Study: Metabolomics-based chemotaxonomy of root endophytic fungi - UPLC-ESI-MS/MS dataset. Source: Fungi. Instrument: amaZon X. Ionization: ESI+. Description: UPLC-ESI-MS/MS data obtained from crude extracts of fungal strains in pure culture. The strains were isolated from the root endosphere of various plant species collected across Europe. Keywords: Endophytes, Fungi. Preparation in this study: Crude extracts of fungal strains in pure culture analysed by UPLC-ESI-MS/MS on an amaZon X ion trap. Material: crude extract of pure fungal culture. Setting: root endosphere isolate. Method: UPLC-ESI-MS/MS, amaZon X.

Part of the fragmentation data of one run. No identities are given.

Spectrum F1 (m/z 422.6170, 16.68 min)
pk 134.1271 0.47
pk 135.1693 0.04
pk 148.1086 0.14
pk 195.1055 0.06
pk 296.2663 0.08
pk 322.2253 0.13
pk 323.2620 0.06
pk 336.2288 1.00
pk 337.2107 0.45
pk 338.2220 0.09
pk 350.3192 0.12
pk 351.1619 0.04
pk 377.2194 0.09

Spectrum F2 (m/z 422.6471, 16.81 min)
pk 134.1121 0.22
pk 148.1245 0.14
pk 296.2100 0.05
pk 322.2598 0.09
pk 336.2614 1.00
pk 337.2656 0.37
pk 350.2419 0.13
pk 351.2465 0.05
pk 377.2531 0.05

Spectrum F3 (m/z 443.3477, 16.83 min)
pk 173.0480 0.18
pk 189.1098 0.18
pk 203.1396 0.32
pk 227.0222 0.22
pk 231.0010 0.19
pk 261.0405 0.80
pk 271.0762 0.47
pk 272.1550 0.32
pk 275.1743 0.20
pk 283.0363 0.19
pk 297.0400 0.19
pk 301.1157 0.17
pk 311.2424 0.20
pk 315.0247 0.19
pk 316.1156 0.17
pk 317.0290 0.24
pk 326.2343 0.21
pk 329.2650 0.24
pk 343.2452 0.28
pk 344.2484 0.18
pk 368.2245 0.20
pk 374.1555 0.32
pk 374.7473 0.22
pk 381.2676 0.20
pk 382.2225 0.25
pk 383.2176 0.18
pk 385.3108 1.00
pk 386.2419 0.30
pk 387.2001 0.22
pk 397.2524 0.43
pk 398.0958 0.25
pk 399.2173 0.59
pk 424.2597 0.47
pk 425.2230 0.88
pk 427.2286 0.59
pk 441.3144 0.75

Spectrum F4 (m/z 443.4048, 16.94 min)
pk 149.1903 0.25
pk 170.9591 0.12
pk 185.1213 0.11
pk 201.1433 0.12
pk 209.1864 0.12
pk 215.0557 0.11
pk 217.8952 0.13
pk 226.9611 0.13
pk 247.0401 0.16
pk 247.9907 0.11
pk 255.0654 0.13
pk 261.0713 0.68
pk 271.2165 0.20
pk 292.3034 0.12
pk 306.7917 0.25
pk 317.2304 0.18
pk 325.8977 0.21
pk 329.1777 0.15
pk 337.2322 0.14
pk 357.0691 0.23
pk 368.2059 0.13
pk 373.1303 0.16
pk 379.1269 0.24
pk 385.2914 1.00
pk 386.3411 0.24
pk 389.2408 0.15
pk 397.2282 0.18
pk 398.3153 0.12
pk 399.1523 0.25
pk 414.2053 0.17
pk 423.3235 0.23
pk 425.1386 0.17
pk 426.3246 0.16
pk 427.3078 0.38
pk 428.2827 0.18
pk 441.3097 0.51

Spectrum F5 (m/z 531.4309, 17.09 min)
pk 191.0099 0.13
pk 243.0787 0.17
pk 257.1045 0.15
pk 273.1427 0.16
pk 317.2742 0.18
pk 337.2397 0.12
pk 342.2762 0.14
pk 349.1775 1.00
pk 350.3150 0.13
pk 359.2035 0.25
pk 360.1783 0.13
pk 389.2045 0.21
pk 400.2101 0.12
pk 404.2155 0.16
pk 411.3157 0.17
pk 413.2056 0.14
pk 425.1187 0.14
pk 432.3656 0.13
pk 449.3616 0.15
pk 451.3709 0.17
pk 471.2770 0.13
pk 473.2893 0.41
pk 474.2914 0.45
pk 482.3342 0.19
pk 483.2925 0.23
pk 485.2021 0.31
pk 486.3690 0.24
pk 487.1653 0.38
pk 512.2678 0.23
pk 513.1165 0.28
pk 513.4039 0.35
pk 514.2007 0.16
pk 514.4240 0.12
pk 515.3293 0.90
pk 515.5325 0.19
pk 529.3874 0.82

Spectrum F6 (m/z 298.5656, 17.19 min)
pk 100.0244 0.38
pk 142.9238 0.06
pk 186.1152 0.59
pk 239.0850 0.21
pk 240.2092 0.34
pk 252.0549 1.00
pk 253.0260 0.25
pk 281.2086 0.11

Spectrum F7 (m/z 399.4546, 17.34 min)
pk 120.1467 0.08
pk 121.0266 0.14
pk 131.1344 0.19
pk 142.9485 0.10
pk 147.0694 0.42
pk 199.0305 0.57
pk 199.9662 0.07
pk 217.0396 0.29
pk 230.9576 0.17
pk 232.0850 0.08
pk 269.1562 0.09
pk 281.2088 0.19
pk 283.1074 0.10
pk 283.3199 0.15
pk 286.3305 0.09
pk 288.0117 0.13
pk 296.1976 0.23
pk 299.1515 1.00
pk 311.1750 0.11
pk 333.1858 0.12
pk 339.2134 0.09
pk 341.2604 0.87
pk 342.1283 0.14
pk 352.3131 0.08
pk 352.9000 0.10
pk 353.1807 0.14
pk 354.2915 0.14
pk 355.1937 0.22
pk 364.3673 0.13
pk 371.1786 0.09
pk 379.0970 0.11
pk 380.2686 0.12
pk 381.1844 0.36
pk 382.0547 0.12
pk 382.4290 0.11
pk 397.4881 0.11

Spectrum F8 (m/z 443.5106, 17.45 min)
pk 145.1245 0.17
pk 159.0616 0.21
pk 177.1349 0.17
pk 189.0021 0.36
pk 215.1047 0.21
pk 258.0535 0.17
pk 261.0938 1.00
pk 274.8601 0.36
pk 283.1877 0.26
pk 284.3030 0.18
pk 287.1918 0.21
pk 306.8109 0.20
pk 309.2855 0.25
pk 311.2961 0.44
pk 315.1649 0.23
pk 341.1543 0.17
pk 357.0644 0.34
pk 363.2660 0.56
pk 374.9864 0.19
pk 384.1544 0.20
pk 385.2932 0.60
pk 386.2486 0.35
pk 387.2878 0.19
pk 397.1307 0.52
pk 397.9390 0.35
pk 399.1083 0.60
pk 399.2984 0.21
pk 400.2728 0.28
pk 421.7409 0.17
pk 423.3555 0.19
pk 424.2728 0.28
pk 425.3458 0.30
pk 426.4416 0.20
pk 427.2365 0.22
pk 435.2273 0.19
pk 441.2425 0.27

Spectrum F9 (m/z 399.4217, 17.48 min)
pk 121.1442 0.13
pk 145.0289 0.18
pk 147.0807 0.76
pk 177.0674 0.16
pk 181.1572 0.17
pk 199.0170 0.63
pk 215.1369 0.13
pk 217.1230 0.29
pk 244.2136 0.12
pk 253.1782 0.12
pk 255.0306 0.13
pk 270.1317 0.12
pk 283.2285 0.49
pk 296.2749 0.47
pk 299.0316 1.00
pk 311.3004 0.54
pk 314.3067 0.18
pk 315.1069 0.13
pk 315.3709 0.12
pk 326.2188 0.13
pk 327.2547 0.12
pk 329.7407 0.12
pk 331.1000 0.14
pk 338.1333 0.12
pk 339.3209 0.77
pk 340.2644 0.18
pk 341.1790 0.47
pk 341.3850 0.15
pk 342.1882 0.14
pk 343.2698 0.13
pk 353.2600 0.25
pk 364.2788 0.13
pk 380.2239 0.12
pk 381.2964 0.15
pk 382.2643 0.29
pk 397.3401 0.17

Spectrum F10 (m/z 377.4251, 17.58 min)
pk 133.0715 0.05
pk 157.1067 0.08
pk 171.0758 0.05
pk 173.1552 0.05
pk 183.1072 0.20
pk 185.0475 0.07
pk 195.0983 0.15
pk 197.1075 0.09
pk 199.1306 0.10
pk 209.0034 0.08
pk 211.1291 0.08
pk 213.1326 0.13
pk 223.0132 0.06
pk 225.0900 0.13
pk 227.1787 0.12
pk 237.1031 0.06
pk 239.2190 0.06
pk 251.1238 0.40
pk 252.1306 0.11
pk 253.1646 0.32
pk 254.1981 0.05
pk 265.1918 0.08
pk 266.1652 0.04
pk 269.2447 0.10
pk 279.1501 0.06
pk 283.1832 0.19
pk 284.1651 0.05
pk 293.1925 1.00
pk 294.1663 0.28
pk 297.2191 0.21
pk 307.2014 0.32
pk 308.2210 0.06
pk 308.8048 0.06
pk 309.2056 0.05
pk 335.2441 0.10
pk 349.2376 0.04

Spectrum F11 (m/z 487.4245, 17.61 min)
pk 173.0980 0.29
pk 176.9898 0.27
pk 244.1056 0.41
pk 246.9905 0.31
pk 264.1616 0.48
pk 289.1111 0.34
pk 303.0477 0.38
pk 305.1118 0.82
pk 315.1698 0.37
pk 317.8557 0.24
pk 319.0467 0.29
pk 337.0974 0.23
pk 338.1530 0.34
pk 339.1823 0.45
pk 342.1585 0.45
pk 352.7133 0.33
pk 367.2380 0.57
pk 387.2345 0.34
pk 414.6501 0.32
pk 416.2473 0.33
pk 426.2444 0.29
pk 429.2343 0.58
pk 429.4005 0.29
pk 441.1824 0.73
pk 443.1472 0.58
pk 444.2405 0.23
pk 445.2460 0.26
pk 446.0256 0.26
pk 450.3504 0.23
pk 467.3011 0.22
pk 468.1490 0.53
pk 468.9763 0.28
pk 469.2990 0.44
pk 470.1555 0.25
pk 471.3179 0.67
pk 485.3528 1.00

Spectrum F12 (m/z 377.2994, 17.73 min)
pk 151.0904 0.08
pk 157.1566 0.14
pk 183.0086 0.14
pk 195.1444 0.10
pk 199.0766 0.06
pk 205.0017 0.10
pk 206.9904 0.09
pk 209.1426 0.09
pk 221.1047 0.10
pk 223.1172 0.11
pk 237.0328 0.12
pk 249.0541 0.13
pk 251.1263 0.23
pk 253.1089 0.22
pk 255.1736 0.07
pk 271.0600 0.07
pk 277.1403 0.07
pk 278.1782 0.10
pk 283.2082 0.08
pk 291.1758 0.09
pk 293.1740 1.00
pk 297.2230 0.14
pk 301.9907 0.10
pk 307.2808 0.20
pk 308.8771 0.13
pk 310.0842 0.07
pk 315.2532 0.06
pk 331.0599 0.07
pk 335.2288 0.07
pk 337.1946 0.11
pk 358.3915 0.09
pk 359.2951 0.06
pk 361.0318 0.06
pk 365.7052 0.06
pk 374.6581 0.06
pk 375.4151 0.10

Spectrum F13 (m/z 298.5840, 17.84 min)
pk 113.0661 0.95
pk 138.9586 0.11
pk 154.8653 0.48
pk 157.1468 1.00
pk 160.1471 0.28
pk 175.0822 0.16
pk 179.1780 0.75
pk 185.2089 0.24
pk 188.9243 0.06
pk 193.2091 0.48
pk 199.9284 0.84
pk 211.1463 0.20
pk 217.0217 0.23
pk 234.8658 0.33
pk 238.9588 0.33
pk 241.2091 0.17
pk 242.0829 0.16
pk 245.1143 0.14
pk 246.2742 0.75
pk 253.1463 0.17
pk 256.1779 0.33
pk 259.1155 0.38
pk 268.1579 0.38
pk 276.8642 0.16
pk 279.1470 0.60
pk 283.0530 0.25
pk 296.8326 0.14

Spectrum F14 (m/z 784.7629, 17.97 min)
pk 245.0230 0.35
pk 321.0635 0.38
pk 427.4820 0.47
pk 474.0561 0.40
pk 502.3228 0.87
pk 503.2827 0.38
pk 504.4140 0.50
pk 522.2184 0.52
pk 525.3187 0.50
pk 594.1157 0.51
pk 604.4038 0.35
pk 647.1469 0.40
pk 660.8065 0.36
pk 667.2741 0.35
pk 699.8370 0.34
pk 703.8790 0.74
pk 705.0542 0.40
pk 715.4889 0.41
pk 721.6767 0.41
pk 724.2758 0.50
pk 725.1577 0.66
pk 737.3682 0.52
pk 741.1870 0.56
pk 758.7466 0.54
pk 760.5530 0.65
pk 761.3450 0.46
pk 762.4354 0.52
pk 763.2393 0.73
pk 764.0262 0.34
pk 765.2697 1.00
pk 766.0278 0.37
pk 766.5241 0.42
pk 774.9949 0.75
pk 779.4683 0.69
pk 779.6290 0.53
pk 781.5025 0.63

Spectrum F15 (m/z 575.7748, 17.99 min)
pk 180.0842 0.24
pk 195.1982 0.28
pk 247.1708 0.29
pk 265.2501 0.58
pk 294.2755 0.24
pk 313.1563 0.23
pk 319.2275 0.43
pk 323.1911 0.24
pk 433.3954 0.43
pk 436.7093 0.24
pk 455.4166 0.52
pk 476.3004 0.27
pk 492.8912 0.27
pk 495.3217 0.52
pk 511.1940 0.37
pk 529.2369 0.25
pk 530.0677 0.37
pk 532.2615 0.26
pk 533.1937 0.42
pk 533.4528 0.25
pk 535.0990 0.24
pk 535.9973 0.25
pk 551.6341 0.41
pk 552.2965 0.33
pk 552.6094 0.32
pk 554.5682 0.39
pk 555.8543 0.25
pk 556.3379 0.70
pk 556.6439 0.40
pk 557.2886 0.59
pk 558.3664 0.31
pk 559.4116 1.00
pk 560.0967 0.26
pk 564.3352 0.35
pk 564.7637 0.31
pk 574.2607 0.54

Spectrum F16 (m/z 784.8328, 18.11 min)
pk 309.1885 0.49
pk 449.1823 0.39
pk 502.2426 0.47
pk 511.5488 0.44
pk 589.3871 0.74
pk 591.5909 0.42
pk 599.3607 0.59
pk 602.4622 0.52
pk 643.4410 0.41
pk 677.2100 0.47
pk 685.5580 0.41
pk 700.6445 0.50
pk 704.3851 0.57
pk 716.0228 0.39
pk 723.5463 0.44
pk 737.3254 0.84
pk 737.8494 0.47
pk 738.7258 0.43
pk 743.6782 0.56
pk 745.1061 0.60
pk 747.5554 0.75
pk 751.3607 0.45
pk 752.9913 0.71
pk 758.9319 0.43
pk 759.8595 0.50
pk 760.8562 0.65
pk 762.5486 0.45
pk 763.7087 1.00
pk 764.3105 0.73
pk 764.5267 0.62
pk 764.7069 0.40
pk 765.3699 0.94
pk 765.7167 0.55
pk 767.2563 0.80
pk 776.1317 0.50
pk 779.5207 0.48

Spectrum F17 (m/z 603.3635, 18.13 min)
pk 246.2093 0.54
pk 315.3656 0.40
pk 325.2717 0.36
pk 336.1887 0.38
pk 339.1367 0.55
pk 389.1733 0.49
pk 403.2405 0.38
pk 415.3364 0.44
pk 470.4685 0.73
pk 485.5470 0.41
pk 487.4905 0.36
pk 488.2415 0.35
pk 503.4154 0.45
pk 527.4794 1.00
pk 528.5243 0.35
pk 540.9001 0.39
pk 554.9906 0.34
pk 555.7538 0.34
pk 557.2729 0.43
pk 558.2426 0.49
pk 559.1164 0.49
pk 561.0314 0.43
pk 565.1826 0.35
pk 568.3684 0.45
pk 582.3391 0.36
pk 583.5246 0.88
pk 583.8182 0.36
pk 584.1526 0.38
pk 584.2756 0.33
pk 585.2575 0.45
pk 585.6809 0.60
pk 586.3848 0.59
pk 586.8438 0.36
pk 591.1154 0.35
pk 599.8326 0.37
pk 601.1961 0.52

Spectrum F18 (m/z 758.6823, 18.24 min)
pk 243.1467 0.37
pk 268.9867 0.26
pk 289.1469 0.28
pk 324.0692 0.39
pk 343.2094 0.36
pk 362.0844 0.54
pk 414.9430 0.40
pk 419.8033 0.29
pk 423.1822 0.29
pk 429.0321 0.54
pk 503.0144 0.43
pk 515.1672 0.29
pk 563.5354 0.65
pk 564.5475 0.33
pk 587.1359 0.51
pk 619.3733 0.32
pk 652.8149 0.27
pk 653.7645 0.38
pk 655.3150 0.32
pk 664.4781 0.58
pk 670.4597 0.39
pk 672.7922 0.29
pk 685.1771 0.33
pk 694.9942 0.28
pk 712.3297 0.35
pk 715.3310 0.28
pk 717.5236 0.28
pk 721.3902 0.28
pk 732.0336 0.37
pk 736.4908 0.56
pk 738.5689 0.90
pk 739.3304 0.29
pk 740.1370 0.28
pk 740.5405 1.00
pk 741.4165 0.50
pk 756.4889 0.39

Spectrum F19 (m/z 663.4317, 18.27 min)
pk 336.1096 0.11
pk 357.1917 0.04
pk 481.1765 0.08
pk 495.2506 0.21
pk 496.2524 0.11
pk 543.3572 0.22
pk 544.3021 0.07
pk 549.3056 0.12
pk 551.2543 0.93
pk 552.2644 0.35
pk 553.7095 0.07
pk 583.3345 0.09
pk 602.9987 0.04
pk 603.5016 0.05
pk 607.3218 1.00
pk 608.3215 0.27
pk 615.9225 0.05
pk 617.4916 0.07
pk 619.7412 0.05
pk 620.3817 0.05
pk 640.0822 0.06
pk 641.0244 0.11
pk 641.6597 0.10
pk 644.0709 0.06
pk 644.4149 0.06
pk 645.3741 0.05
pk 646.5823 0.08
pk 653.1557 0.04
pk 654.2113 0.05
pk 656.7724 0.06
pk 659.9715 0.05
pk 661.3695 0.04

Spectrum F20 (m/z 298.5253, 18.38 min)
pk 132.8969 0.18
pk 162.0843 0.21
pk 197.8818 0.17
pk 199.9531 0.46
pk 209.1396 0.24
pk 213.0384 0.15
pk 218.9458 0.24
pk 223.0174 0.31
pk 224.0532 0.12
pk 232.0844 0.16
pk 234.0212 0.12
pk 239.1470 0.11
pk 241.1162 0.40
pk 255.1158 0.45
pk 273.7374 0.41
pk 274.8011 0.25
pk 275.7300 0.47
pk 278.0565 0.14
pk 278.9716 0.37
pk 279.2136 0.23
pk 279.9676 1.00
pk 281.0528 0.15
pk 281.2460 0.14
pk 283.7618 0.25
pk 286.8969 0.21
pk 295.7389 0.14

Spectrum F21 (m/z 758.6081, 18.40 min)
pk 298.9593 0.41
pk 414.9033 0.42
pk 429.0674 1.00
pk 467.9905 0.39
pk 478.3345 0.42
pk 490.0533 0.56
pk 502.8573 0.58
pk 534.0713 0.47
pk 602.3106 0.48
pk 657.8636 0.42
pk 666.1456 0.42
pk 667.3657 0.48
pk 674.3657 0.47
pk 677.0211 0.41
pk 677.4138 0.40
pk 677.8787 0.83
pk 685.5458 0.43
pk 697.9375 0.68
pk 698.6516 0.75
pk 699.5139 0.83
pk 700.3525 0.43
pk 710.5458 0.56
pk 711.3925 0.50
pk 711.6907 0.54
pk 711.9635 0.80
pk 712.1103 0.43
pk 712.8389 0.76
pk 716.4204 0.43
pk 725.2430 0.44
pk 727.3000 0.66
pk 735.8798 0.41
pk 736.4183 0.82
pk 738.9276 0.53
pk 739.5350 0.60
pk 741.2949 0.48
pk 756.8409 0.48

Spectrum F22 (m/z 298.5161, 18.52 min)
pk 133.0844 0.17
pk 151.1155 0.20
pk 153.1470 0.17
pk 179.9403 0.16
pk 197.8899 0.19
pk 198.9905 0.18
pk 199.8389 0.18
pk 200.0173 0.15
pk 217.8924 0.50
pk 219.1753 0.26
pk 233.0962 0.32
pk 233.9653 0.19
pk 238.0220 0.14
pk 239.0952 0.14
pk 252.8036 0.23
pk 255.1219 0.32
pk 265.1470 0.28
pk 268.8091 0.17
pk 273.7068 0.71
pk 274.6966 0.23
pk 275.8691 0.44
pk 278.7766 0.19
pk 279.2396 1.00
pk 279.8359 0.26
pk 280.1677 0.21
pk 282.1474 0.35
pk 292.9910 0.17
pk 294.7401 0.18

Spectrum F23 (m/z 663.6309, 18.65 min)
pk 336.2019 0.05
pk 473.9962 0.04
pk 495.2596 0.05
pk 496.1357 0.18
pk 497.3541 0.05
pk 543.3521 0.80
pk 544.3431 0.26
pk 545.2997 0.08
pk 549.1888 0.11
pk 551.2496 0.48
pk 551.4196 0.13
pk 552.2457 0.32
pk 569.8350 0.05
pk 573.6829 0.06
pk 583.4225 0.05
pk 594.7949 0.05
pk 601.2954 0.06
pk 603.2104 0.10
pk 603.8411 0.08
pk 607.3037 1.00
pk 607.6982 0.05
pk 608.2612 0.29
pk 612.5374 0.05
pk 615.4877 0.06
pk 616.4855 0.05
pk 616.7439 0.06
pk 621.6472 0.05
pk 626.7017 0.05
pk 631.3362 0.05
pk 641.3656 0.05
pk 643.2097 0.06
pk 644.1669 0.07
pk 644.6473 0.05
pk 645.1874 0.05
pk 647.3976 0.09
pk 648.3185 0.07

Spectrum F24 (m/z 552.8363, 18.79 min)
pk 283.1780 0.09
pk 361.8604 1.00
pk 453.1488 0.14
pk 455.2408 0.15
pk 471.6829 0.09
pk 476.0946 0.12
pk 483.0906 0.10
pk 490.8448 0.27
pk 491.1529 0.15
pk 491.3944 0.14
pk 491.8819 0.26
pk 492.2740 0.19
pk 492.4650 0.16
pk 492.9066 0.18
pk 493.1602 0.11
pk 493.4608 0.11
pk 493.7781 0.14
pk 494.2169 0.14
pk 495.1771 0.19
pk 496.2278 0.16
pk 497.6843 0.10
pk 498.6075 0.16
pk 507.2057 0.10
pk 507.4067 0.10
pk 509.4434 0.10
pk 521.9803 0.09
pk 522.7042 0.15
pk 523.8430 0.09
pk 524.2005 0.09
pk 524.8546 0.09
pk 525.7592 0.09
pk 526.2001 0.12
pk 529.6161 0.14
pk 534.4301 0.12
pk 535.5911 0.10
pk 544.0573 0.13

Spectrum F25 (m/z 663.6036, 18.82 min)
pk 490.8672 0.05
pk 495.2110 0.24
pk 496.2723 0.17
pk 499.6794 0.08
pk 543.3073 0.48
pk 549.2859 0.14
pk 551.2532 0.70
pk 552.3177 0.38
pk 553.1855 0.09
pk 561.7692 0.04
pk 585.3019 0.06
pk 590.5952 0.06
pk 592.4942 0.05
pk 599.6063 0.06
pk 602.6033 0.05
pk 607.2935 1.00
pk 607.7336 0.06
pk 608.3039 0.23
pk 610.3032 0.05
pk 616.2526 0.07
pk 616.7671 0.05
pk 617.4577 0.05
pk 617.8407 0.06
pk 618.1400 0.06
pk 618.5104 0.06
pk 619.0086 0.06
pk 623.0793 0.08
pk 624.1896 0.04
pk 632.1481 0.10
pk 633.0583 0.05
pk 639.3184 0.07
pk 639.7428 0.04
pk 647.3996 0.13
pk 648.3699 0.11
pk 653.9020 0.04
pk 661.8040 0.04

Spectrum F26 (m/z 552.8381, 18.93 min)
pk 361.8899 1.00
pk 454.0863 0.11
pk 455.1955 0.12
pk 464.2881 0.10
pk 471.2025 0.07
pk 471.7236 0.14
pk 472.7924 0.08
pk 473.2861 0.08
pk 474.2856 0.07
pk 475.1873 0.09
pk 489.9029 0.08
pk 490.2722 0.15
pk 490.8545 0.16
pk 491.1160 0.08
pk 491.6903 0.25
pk 492.1271 0.11
pk 492.6563 0.10
pk 492.9339 0.08
pk 493.2562 0.23
pk 494.5746 0.20
pk 496.0899 0.10
pk 496.5185 0.09
pk 497.4003 0.12
pk 499.8872 0.11
pk 507.1684 0.10
pk 516.6083 0.08
pk 522.5973 0.13
pk 523.0159 0.12
pk 523.5599 0.20
pk 523.9772 0.21
pk 530.5781 0.12
pk 531.5809 0.14
pk 533.0288 0.13
pk 534.2369 0.12
pk 535.8766 0.11
pk 538.8657 0.07

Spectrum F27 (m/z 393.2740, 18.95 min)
pk 148.9931 0.18
pk 154.0772 0.07
pk 200.0267 0.12
pk 211.0861 0.17
pk 223.0269 0.07
pk 249.0630 0.08
pk 251.1220 0.18
pk 253.1135 0.08
pk 254.9908 0.15
pk 267.2168 0.14
pk 268.1470 1.00
pk 269.1802 0.40
pk 271.9989 0.08
pk 281.1763 0.08
pk 282.1030 0.13
pk 289.0728 0.10
pk 305.2720 0.07
pk 321.7103 0.07
pk 328.8968 0.10
pk 332.0843 0.06
pk 333.1401 0.19
pk 334.0728 0.14
pk 335.1882 0.21
pk 346.9836 0.08
pk 351.0287 0.16
pk 352.0531 0.11
pk 354.2846 0.11
pk 365.8638 0.09
pk 371.2889 0.08
pk 371.7619 0.10
pk 375.1841 0.17
pk 375.8174 0.15
pk 376.2886 0.17
pk 378.7728 0.08
pk 381.8839 0.07
pk 382.1681 0.10

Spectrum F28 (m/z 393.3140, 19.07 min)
pk 128.0218 0.08
pk 149.0286 0.07
pk 165.9591 0.07
pk 169.9619 0.07
pk 198.0175 0.06
pk 210.0218 0.06
pk 211.1469 0.06
pk 214.1398 0.06
pk 215.1198 0.08
pk 224.0143 0.07
pk 225.0398 0.09
pk 227.0944 0.11
pk 236.1782 0.09
pk 239.0571 0.09
pk 241.0992 0.11
pk 249.1426 0.06
pk 251.2436 0.09
pk 261.0125 0.06
pk 261.9380 0.06
pk 265.2183 0.11
pk 266.1123 0.12
pk 267.1102 0.24
pk 268.1008 1.00
pk 269.1538 0.47
pk 278.0750 0.08
pk 279.7162 0.11
pk 309.1524 0.06
pk 319.2417 0.06
pk 324.1781 0.07
pk 335.2387 0.29
pk 337.2350 0.06
pk 352.1007 0.06
pk 359.1779 0.06
pk 375.0708 0.13
pk 375.2415 0.08
pk 376.0905 0.13

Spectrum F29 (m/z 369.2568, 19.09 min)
pk 159.1355 0.49
pk 161.1467 0.24
pk 163.1439 0.24
pk 175.0454 0.43
pk 177.1456 0.18
pk 186.0843 0.21
pk 187.1667 0.29
pk 188.1013 0.21
pk 199.1085 0.27
pk 213.0882 0.18
pk 214.0769 0.21
pk 215.1360 0.33
pk 217.1228 0.19
pk 225.1143 0.21
pk 227.1305 0.36
pk 229.0854 0.28
pk 231.1114 0.28
pk 241.2093 0.26
pk 245.2679 0.19
pk 255.0718 0.24
pk 257.0946 0.25
pk 267.0711 0.34
pk 269.2871 0.37
pk 270.1985 0.39
pk 271.0435 0.41
pk 273.1727 0.42
pk 281.1508 0.18
pk 285.2791 0.24
pk 307.2409 0.27
pk 309.2350 0.34
pk 311.3270 0.28
pk 313.1843 0.20
pk 322.2373 0.27
pk 323.3169 0.77
pk 349.2944 0.28
pk 351.1727 1.00

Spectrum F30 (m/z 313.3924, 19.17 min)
pk 103.0090 0.20
pk 117.0220 0.10
pk 123.0954 1.00
pk 131.0531 0.22
pk 149.0162 0.06
pk 151.0900 0.33
pk 171.0806 0.22
pk 183.1155 0.15
pk 195.1152 0.10
pk 197.1470 0.08
pk 198.9593 0.07
pk 201.1473 0.22
pk 213.0840 0.09
pk 226.9737 0.14
pk 229.2406 0.11
pk 234.8343 0.11
pk 239.1208 0.30
pk 252.9904 0.06
pk 254.3113 0.20
pk 255.0841 0.16
pk 257.2493 0.58
pk 257.9902 0.09
pk 267.2103 0.24
pk 268.0038 0.06
pk 269.0228 0.37
pk 269.8660 0.12
pk 270.1528 0.10
pk 271.1622 0.12
pk 277.1470 0.14
pk 284.9592 0.14
pk 285.8972 0.11
pk 292.3033 0.15
pk 295.0636 0.18
pk 296.6946 0.46
pk 300.0839 0.07
pk 310.0219 0.16
